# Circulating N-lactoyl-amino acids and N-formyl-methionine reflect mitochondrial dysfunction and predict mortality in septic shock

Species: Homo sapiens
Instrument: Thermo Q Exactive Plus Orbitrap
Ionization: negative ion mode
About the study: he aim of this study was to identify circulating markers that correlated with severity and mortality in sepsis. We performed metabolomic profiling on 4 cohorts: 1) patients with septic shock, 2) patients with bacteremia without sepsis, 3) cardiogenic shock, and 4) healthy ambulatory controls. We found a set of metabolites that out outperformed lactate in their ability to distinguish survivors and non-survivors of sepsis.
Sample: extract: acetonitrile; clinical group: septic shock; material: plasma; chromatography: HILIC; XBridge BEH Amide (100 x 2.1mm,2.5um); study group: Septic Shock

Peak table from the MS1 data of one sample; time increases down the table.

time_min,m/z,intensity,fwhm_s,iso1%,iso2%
4.39,231.068,5.8e5,9,-,-
4.39,312.109,4.8e5,5,-,-
4.39,389.021,2.1e5,6,-,-
4.39,244.083,1.9e5,5,-,-
4.39,184.073,1.7e5,5,-,-
4.39,230.072,1.5e5,5,-,-
4.39,265.019,8.3e4,9,-,-
4.41,244.094,1.0e6,8,10,-
4.41,220.063,7.1e5,5,-,-
4.41,154.062,5.9e5,7,-,-
4.41,261.059,5.8e5,4,-,-
4.41,216.056,5.3e5,5,-,-
4.41,363.105,4.3e5,6,15,-
4.41,281.034,3.9e5,6,-,-
4.41,325.040,3.9e5,5,-,-
4.41,385.087,2.6e5,6,-,-
4.41,300.039,2.2e5,6,-,-
4.41,271.033,2.2e5,9,-,-
4.41,219.066,1.8e5,5,-,-
4.41,303.029,1.6e5,5,-,-
4.41,319.166,9.7e4,6,-,-
4.41,197.057,8.6e4,5,-,-
4.41,204.998,5.9e4,9,-,-
4.41,110.036,5.3e4,31,-,-
4.42,101.061,1.0e6,18,-,-
4.42,158.082,1.0e6,5,7,-
4.42,147.066,8.8e5,15,-,-
4.42,127.040,8.1e5,7,-,-
4.42,216.088,7.1e5,6,9,-
4.42,176.994,4.4e5,7,-,-
4.42,269.035,3.9e5,7,-,-
4.42,223.009,3.7e5,6,-,-
4.42,277.074,3.3e5,6,-,-
4.42,261.029,3.3e5,5,-,-
4.42,318.997,3.2e5,6,-,-
4.42,201.038,3.0e5,9,-,-
4.42,269.140,2.9e5,6,-,-
4.42,203.056,2.6e5,7,-,-
4.42,187.061,2.5e5,7,-,-
4.42,205.072,2.4e5,7,-,-
4.42,223.020,2.3e5,12,-,-
4.42,325.077,2.1e5,5,-,-
4.42,303.072,1.5e5,5,-,-
4.42,283.041,1.4e5,5,-,-
4.42,119.746,1.3e5,4,-,-
4.42,265.056,1.3e5,6,-,-
4.42,300.986,1.3e5,5,-,-
4.42,159.027,1.3e5,8,-,-
4.42,239.077,1.3e5,5,-,-
4.42,178.991,1.2e5,6,-,-
4.42,118.330,1.2e5,4,-,-
4.42,283.264,1.2e5,50,-,-
4.42,109.041,1.0e5,48,-,-
4.42,281.249,8.7e4,12,-,-
4.42,145.031,8.5e4,6,-,-
4.42,318.001,7.8e4,5,-,-
4.42,203.017,7.6e4,6,-,-
4.42,204.013,6.7e4,7,-,-
4.42,202.072,6.4e4,11,-,-
4.42,252.065,6.1e4,7,-,-
4.42,235.063,6.0e4,5,-,-
4.42,134.865,5.1e4,7,-,-
4.44,233.026,5.5e5,5,-,-
4.44,212.090,4.8e5,7,-,-
4.44,225.113,3.7e5,7,-,-
4.44,267.124,3.2e5,5,-,-
4.44,195.064,2.9e5,5,-,-
4.44,131.084,2.6e5,7,-,-
4.44,155.108,2.4e5,6,-,-
4.44,174.077,2.1e5,6,-,-
4.44,235.023,1.7e5,5,-,-
4.44,170.081,1.5e5,8,-,-
4.44,405.048,1.5e5,4,-,-
4.44,219.077,1.4e5,11,-,-
4.44,309.086,1.4e5,6,-,-
4.44,197.049,1.3e5,5,-,-
4.44,156.067,1.0e5,8,-,-
4.44,348.111,7.6e4,8,-,-
4.44,257.070,7.3e4,5,-,-
4.44,254.016,6.7e4,11,-,-
4.44,211.072,5.6e4,6,-,-
4.44,157.037,5.3e4,8,-,-
4.44,156.001,5.3e4,41,-,-
4.44,140.046,4.8e4,17,-,-
4.46,212.024,6.1e5,6,-,-
4.46,172.062,3.8e5,5,-,-
4.46,259.130,2.1e5,4,-,-
4.46,74.025,2.0e5,23,-,-
4.46,242.060,1.8e5,5,-,-
4.46,404.048,1.8e5,6,-,-
4.46,146.082,1.7e5,6,-,-
4.46,213.088,1.2e5,8,-,-
4.46,197.082,8.2e4,8,-,-
4.46,115.004,7.5e4,26,-,-
4.46,423.059,6.3e4,6,-,-
4.46,162.049,5.6e4,17,-,-
4.46,141.011,5.3e4,29,-,-
4.46,204.971,4.7e4,7,-,-
4.48,181.037,6.4e5,5,-,-
4.48,184.098,1.7e5,5,-,-
4.48,368.071,1.7e5,6,-,-
4.48,322.177,1.5e5,8,-,-
4.48,237.077,1.5e5,7,-,-
4.48,170.083,1.2e5,7,-,-
4.48,257.140,1.0e5,5,-,-
4.48,282.156,9.7e4,7,-,-
4.48,428.091,9.6e4,13,-,-
4.48,288.090,9.3e4,5,-,-
4.48,430.072,8.6e4,5,-,-
4.48,300.084,8.4e4,5,-,-
4.48,305.023,7.2e4,11,-,-
4.48,406.045,5.3e4,5,-,-
4.48,234.976,4.9e4,15,-,-
4.50,98.025,7.4e5,9,-,-
4.50,152.996,7.0e5,5,-,-
4.50,283.078,5.9e5,7,10,-
4.50,278.093,4.3e5,11,-,-
4.50,116.973,2.4e5,11,-,-
4.50,567.179,2.3e5,7,-,-
4.50,181.010,2.2e5,13,-,-
4.50,182.044,1.9e5,5,-,-
4.50,312.130,1.7e5,4,-,-
4.50,309.100,1.7e5,9,-,-
4.50,218.020,1.4e5,5,-,-
4.50,252.089,1.1e5,6,-,-
4.50,352.089,1.1e5,5,-,-
4.50,271.104,9.8e4,8,-,-
4.50,302.086,9.5e4,5,-,-
4.50,412.110,7.4e4,6,-,-
4.50,263.013,6.5e4,8,-,-
4.50,200.986,5.9e4,5,-,-
4.50,177.058,5.8e4,8,-,-
4.52,211.082,5.7e5,6,7,-
4.52,282.005,4.4e5,5,-,-
4.52,310.120,3.8e5,6,-,-
4.52,220.083,3.6e5,8,-,-
4.52,380.137,2.6e5,6,-,-
4.52,249.079,2.4e5,6,-,-
4.52,233.057,2.0e5,12,-,-
4.52,280.104,1.8e5,8,-,-
4.52,204.088,1.7e5,6,-,-
4.52,126.056,1.4e5,6,-,-
4.52,194.067,1.2e5,6,-,-
4.52,246.981,1.1e5,11,-,-
4.52,255.035,1.0e5,9,-,-
4.52,396.115,9.5e4,5,-,-
4.52,335.079,8.2e4,8,-,-
4.52,118.970,7.9e4,11,-,-
4.52,100.986,6.1e4,11,-,-
4.52,132.020,5.3e4,45,-,-
4.54,83.025,1.1e6,20,5,-
4.54,222.135,9.2e5,7,9,-
4.54,340.125,8.4e5,12,14,-
4.54,74.025,7.7e5,6,-,-
4.54,300.112,7.4e5,6,-,-
4.54,137.036,3.9e5,6,-,-
4.54,230.047,3.3e5,5,-,-
4.54,102.056,3.1e5,6,-,-
4.54,124.002,2.8e5,41,-,-
4.54,99.007,2.3e5,17,-,-
4.54,176.056,2.2e5,5,-,-
4.54,188.036,1.7e5,6,-,-
4.54,100.077,1.6e5,5,-,-
4.54,174.041,1.6e5,19,-,-
4.54,339.111,1.3e5,6,-,-
4.54,363.124,9.7e4,5,-,-
4.54,243.099,9.6e4,7,-,-
4.54,93.046,9.1e4,5,-,-
4.54,138.018,9.1e4,5,-,-
4.54,288.120,5.6e4,7,-,-
4.54,229.083,5.6e4,7,-,-
4.54,363.088,4.8e4,7,-,-
4.56,371.149,6.9e5,4,17,-
4.56,120.996,6.1e5,8,-,-
4.56,150.040,6.0e5,8,-,-
4.56,365.120,5.5e5,5,-,-
4.56,260.072,4.9e5,5,-,-
4.56,342.086,3.8e5,4,-,-
4.56,100.041,3.0e5,12,-,-
4.56,337.125,2.7e5,5,-,-
4.56,344.102,2.1e5,5,-,-
4.56,132.030,2.0e5,12,-,-
4.56,239.093,1.9e5,6,-,-
4.56,383.167,1.6e5,6,-,-
4.56,215.129,1.5e5,11,-,-
4.56,235.063,1.4e5,5,-,-
4.56,339.141,1.1e5,6,-,-
4.56,365.156,1.0e5,6,-,-
4.56,173.026,7.9e4,5,-,-
4.56,155.046,7.4e4,13,-,-
4.56,282.120,5.5e4,6,-,-
4.56,211.098,5.3e4,13,-,-
4.58,342.141,6.9e5,6,13,-
4.58,367.136,4.1e5,5,-,-
4.58,311.062,3.0e5,5,-,-
4.58,203.037,3.0e5,5,-,-
4.58,88.004,2.6e5,9,-,-
4.58,179.021,4.7e4,5,-,-
4.60,102.020,1.1e6,9,5,-
4.60,104.027,5.2e5,8,-,-
